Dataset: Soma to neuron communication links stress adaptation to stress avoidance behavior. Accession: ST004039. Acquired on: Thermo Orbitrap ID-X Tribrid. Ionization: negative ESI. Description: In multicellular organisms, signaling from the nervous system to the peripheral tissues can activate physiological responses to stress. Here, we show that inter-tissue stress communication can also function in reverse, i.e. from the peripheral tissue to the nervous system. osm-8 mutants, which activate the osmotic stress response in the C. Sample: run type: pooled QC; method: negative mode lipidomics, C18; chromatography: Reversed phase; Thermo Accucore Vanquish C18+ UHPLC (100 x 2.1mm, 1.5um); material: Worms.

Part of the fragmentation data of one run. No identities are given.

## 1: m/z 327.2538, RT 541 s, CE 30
strong (>30%): 59.014 87.009 327.257
medium (5-30%): 59.024 309.246

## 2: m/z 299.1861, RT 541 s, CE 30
strong (>30%): 59.014 70.998 87.009 146.827 217.003 299.189

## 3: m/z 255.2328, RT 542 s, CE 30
strong (>30%): 255.232
weak (<5%): 87.009

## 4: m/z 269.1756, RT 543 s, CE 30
strong (>30%): 73.029 269.176

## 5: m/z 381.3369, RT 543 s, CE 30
strong (>30%): 381.332
medium (5-30%): 73.953 260.741 270.884 285.692

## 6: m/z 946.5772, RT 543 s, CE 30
strong (>30%): 141.017
medium (5-30%): 110.090 236.003 822.397 863.851

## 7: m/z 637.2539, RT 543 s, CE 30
strong (>30%): 425.276 493.140 561.200 577.231

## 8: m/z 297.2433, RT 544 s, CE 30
strong (>30%): 297.244
weak (<5%): 87.009

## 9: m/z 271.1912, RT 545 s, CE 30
strong (>30%): 59.014 87.009 183.103 213.151 271.193
medium (5-30%): 84.924 99.045

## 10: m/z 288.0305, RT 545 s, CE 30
strong (>30%): 59.014
medium (5-30%): 203.973 227.973
weak (<5%): 62.988 72.976 185.963 202.137 228.979

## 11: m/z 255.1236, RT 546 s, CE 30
strong (>30%): 255.232
medium (5-30%): 255.197
weak (<5%): 255.124 255.160 255.260 255.269

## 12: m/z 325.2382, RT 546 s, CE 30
strong (>30%): 79.956 325.236

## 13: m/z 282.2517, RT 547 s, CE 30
strong (>30%): 282.252
medium (5-30%): 94.805 116.635 128.519

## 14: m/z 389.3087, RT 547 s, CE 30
strong (>30%): 59.014
medium (5-30%): 58.467 65.202 97.066 143.641 212.681 294.088

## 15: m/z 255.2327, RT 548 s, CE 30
strong (>30%): 255.232
weak (<5%): 87.009

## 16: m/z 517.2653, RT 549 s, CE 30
strong (>30%): 59.014 97.066
medium (5-30%): 201.110 408.982

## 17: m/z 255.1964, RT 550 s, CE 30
strong (>30%): 255.197
medium (5-30%): 87.009

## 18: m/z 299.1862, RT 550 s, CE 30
strong (>30%): 59.014 87.009 217.004 299.189
medium (5-30%): 94.874 97.101

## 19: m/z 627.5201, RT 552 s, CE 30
strong (>30%): 80.939 189.039 189.066 338.118 476.432 495.316

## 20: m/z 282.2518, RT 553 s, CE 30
strong (>30%): 282.251
medium (5-30%): 59.476 61.346 71.377 127.040 187.746 269.340

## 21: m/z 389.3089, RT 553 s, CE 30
strong (>30%): 59.014
medium (5-30%): 57.035 87.009
weak (<5%): 113.061

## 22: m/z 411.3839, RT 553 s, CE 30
strong (>30%): 411.388
medium (5-30%): 59.014 138.168 144.007 156.999 213.880 344.968 365.379 380.255

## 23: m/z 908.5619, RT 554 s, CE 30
strong (>30%): 141.017
medium (5-30%): 162.071 165.923 168.874

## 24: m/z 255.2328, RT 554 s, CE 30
strong (>30%): 255.232
weak (<5%): 87.009

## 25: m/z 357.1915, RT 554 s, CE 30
strong (>30%): 59.014 87.009 143.072 357.188
medium (5-30%): 141.882 279.056

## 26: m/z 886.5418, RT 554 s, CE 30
strong (>30%): 886.544
medium (5-30%): 152.996 241.012 242.016 243.018 283.266 284.268 301.218 302.222 303.227 419.255 420.259 583.323 584.319

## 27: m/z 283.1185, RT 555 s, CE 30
strong (>30%): 83.050

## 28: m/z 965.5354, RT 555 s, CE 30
strong (>30%): 883.534
medium (5-30%): 152.996 241.011 283.264 301.217 419.255 581.311 884.537
weak (<5%): 297.040 599.328

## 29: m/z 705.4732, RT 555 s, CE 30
strong (>30%): 88.908 274.731 510.255

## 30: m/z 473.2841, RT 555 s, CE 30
strong (>30%): 59.014 473.282
medium (5-30%): 87.009 327.722

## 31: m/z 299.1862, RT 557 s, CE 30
strong (>30%): 59.014 97.066 239.162 281.211 299.189
medium (5-30%): 63.975

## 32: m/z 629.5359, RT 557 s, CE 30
strong (>30%): 87.009 95.864 97.065 99.045 112.986 113.061 123.082 127.041 129.057 143.073 512.290

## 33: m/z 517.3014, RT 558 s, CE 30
strong (>30%): 59.014 99.045 113.061 137.933 141.854 161.046

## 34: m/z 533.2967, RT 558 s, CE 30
strong (>30%): 59.014 80.268 97.066 220.731

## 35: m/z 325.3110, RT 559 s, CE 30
strong (>30%): 325.311
weak (<5%): 325.207 325.233

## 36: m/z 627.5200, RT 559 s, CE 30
strong (>30%): 84.711 88.378 169.654 184.891 451.142 487.983

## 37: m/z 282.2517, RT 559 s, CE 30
strong (>30%): 282.252
medium (5-30%): 79.391 108.686 128.992 152.985 247.535

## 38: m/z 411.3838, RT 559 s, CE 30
strong (>30%): 59.014 107.121 110.100 153.852 365.379

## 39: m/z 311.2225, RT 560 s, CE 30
strong (>30%): 223.207 311.222

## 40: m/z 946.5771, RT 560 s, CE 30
strong (>30%): 141.017
medium (5-30%): 140.003

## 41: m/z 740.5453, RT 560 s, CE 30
strong (>30%): 241.217 288.292 740.547
medium (5-30%): 128.957 152.996 251.201 253.219 279.233 281.248 422.172

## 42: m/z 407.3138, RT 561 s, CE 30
strong (>30%): 325.311
medium (5-30%): 108.936 156.912 407.311

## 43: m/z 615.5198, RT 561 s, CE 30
strong (>30%): 74.557 175.382

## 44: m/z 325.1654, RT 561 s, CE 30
strong (>30%): 281.213

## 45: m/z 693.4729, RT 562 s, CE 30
strong (>30%): 74.829 90.227 191.454 268.841

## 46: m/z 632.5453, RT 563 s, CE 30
strong (>30%): 74.025 160.760 195.514 432.271

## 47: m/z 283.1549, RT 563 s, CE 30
strong (>30%): 83.050

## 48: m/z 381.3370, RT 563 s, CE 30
strong (>30%): 381.336
medium (5-30%): 60.208 100.202 259.860

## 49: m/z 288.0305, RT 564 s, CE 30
strong (>30%): 59.014
medium (5-30%): 185.962 203.974 227.974
weak (<5%): 227.998 228.980

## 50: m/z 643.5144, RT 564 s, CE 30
strong (>30%): 78.424 101.775 229.103 336.824 372.131

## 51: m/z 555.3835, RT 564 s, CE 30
strong (>30%): 555.385
weak (<5%): 59.014 430.667 437.056

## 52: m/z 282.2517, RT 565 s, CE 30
strong (>30%): 282.253
medium (5-30%): 66.887 95.859 133.836 207.212

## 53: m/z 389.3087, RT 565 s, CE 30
strong (>30%): 59.014
medium (5-30%): 76.780 87.009 88.497 96.246

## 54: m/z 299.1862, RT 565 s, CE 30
strong (>30%): 59.014 87.009 264.882 299.189
medium (5-30%): 72.939

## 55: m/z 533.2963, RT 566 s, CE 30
strong (>30%): 59.014 456.547

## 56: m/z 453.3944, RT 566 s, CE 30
strong (>30%): 56.074 59.014 119.950 324.906 409.105 453.392

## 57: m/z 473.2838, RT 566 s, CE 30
strong (>30%): 59.014 473.284
medium (5-30%): 286.968

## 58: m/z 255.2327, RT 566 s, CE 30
strong (>30%): 255.232
weak (<5%): 87.009

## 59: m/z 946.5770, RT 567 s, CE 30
strong (>30%): 141.017
medium (5-30%): 100.635 121.137 162.004 249.451

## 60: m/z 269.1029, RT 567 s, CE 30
strong (>30%): 57.035

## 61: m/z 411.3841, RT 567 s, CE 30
strong (>30%): 59.014 61.950 307.684 354.845

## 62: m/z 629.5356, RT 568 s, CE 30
strong (>30%): 73.670 176.866 232.160

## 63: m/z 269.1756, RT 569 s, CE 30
strong (>30%): 220.146 269.176

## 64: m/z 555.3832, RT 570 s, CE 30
strong (>30%): 555.387
medium (5-30%): 64.610 79.456 79.942 88.218 112.724 120.047 242.601

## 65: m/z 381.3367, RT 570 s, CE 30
strong (>30%): 381.332
medium (5-30%): 53.526 55.718 66.893 82.737 109.448 200.758

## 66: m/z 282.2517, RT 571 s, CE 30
strong (>30%): 282.251
medium (5-30%): 50.166 52.377 53.162 65.802 67.261 71.772 108.412 110.759 117.500 143.905 163.548 168.858

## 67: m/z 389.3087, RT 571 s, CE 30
strong (>30%): 59.014
medium (5-30%): 52.826 70.793 109.312 325.301 371.543

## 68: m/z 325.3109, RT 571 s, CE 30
strong (>30%): 325.313
medium (5-30%): 97.885 112.150 281.212 296.806

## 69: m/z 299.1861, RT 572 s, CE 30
strong (>30%): 59.014 299.189
medium (5-30%): 51.894 70.993 128.929 263.318

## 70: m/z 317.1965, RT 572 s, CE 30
strong (>30%): 57.035 59.014 87.009 99.045 317.199
medium (5-30%): 83.960 98.947 183.036

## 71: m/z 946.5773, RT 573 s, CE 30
strong (>30%): 141.017
weak (<5%): 104.246 106.561 491.602

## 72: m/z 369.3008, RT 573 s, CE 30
strong (>30%): 96.974 129.670 147.596 171.659

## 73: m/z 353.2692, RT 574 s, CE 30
strong (>30%): 52.901 102.054 168.177 299.288

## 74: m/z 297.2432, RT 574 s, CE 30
strong (>30%): 297.243
weak (<5%): 123.386

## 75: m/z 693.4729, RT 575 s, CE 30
strong (>30%): 77.173 88.072 101.124 103.206 173.872 259.620

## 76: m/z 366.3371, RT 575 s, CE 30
strong (>30%): 366.338
medium (5-30%): 68.745 73.560 83.639 92.686 100.450 124.253 189.529 256.677

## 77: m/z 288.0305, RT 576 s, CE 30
strong (>30%): 59.014
medium (5-30%): 185.964 203.973 227.973
weak (<5%): 92.014 187.844 228.979

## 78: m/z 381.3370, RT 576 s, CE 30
strong (>30%): 105.847 154.100 378.206

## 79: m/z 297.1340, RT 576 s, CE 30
strong (>30%): 121.030

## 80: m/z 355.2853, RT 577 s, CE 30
strong (>30%): 87.009 145.095 297.248 355.288

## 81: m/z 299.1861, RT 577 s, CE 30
strong (>30%): 59.014 87.009 217.004 299.189
medium (5-30%): 94.978

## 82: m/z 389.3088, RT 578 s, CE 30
strong (>30%): 59.014
medium (5-30%): 88.655 147.572 161.770 226.096 348.700

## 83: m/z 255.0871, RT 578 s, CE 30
strong (>30%): 87.009 255.086

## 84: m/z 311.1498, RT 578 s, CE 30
strong (>30%): 223.207

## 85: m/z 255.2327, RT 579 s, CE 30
strong (>30%): 255.232
weak (<5%): 87.009

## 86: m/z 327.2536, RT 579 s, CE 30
strong (>30%): 59.014 327.256
medium (5-30%): 99.045 113.060 188.163

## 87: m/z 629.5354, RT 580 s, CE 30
strong (>30%): 67.006 99.891 223.175 237.091 258.285

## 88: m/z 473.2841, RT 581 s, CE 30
strong (>30%): 473.282
medium (5-30%): 59.014 90.036 195.242

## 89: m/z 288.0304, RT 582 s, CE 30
strong (>30%): 59.014
medium (5-30%): 203.974 227.973
weak (<5%): 85.967 185.962 288.032

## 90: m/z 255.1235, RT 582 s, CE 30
strong (>30%): 89.008 255.125

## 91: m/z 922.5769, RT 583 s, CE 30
strong (>30%): 141.017
medium (5-30%): 112.019 475.666 602.833
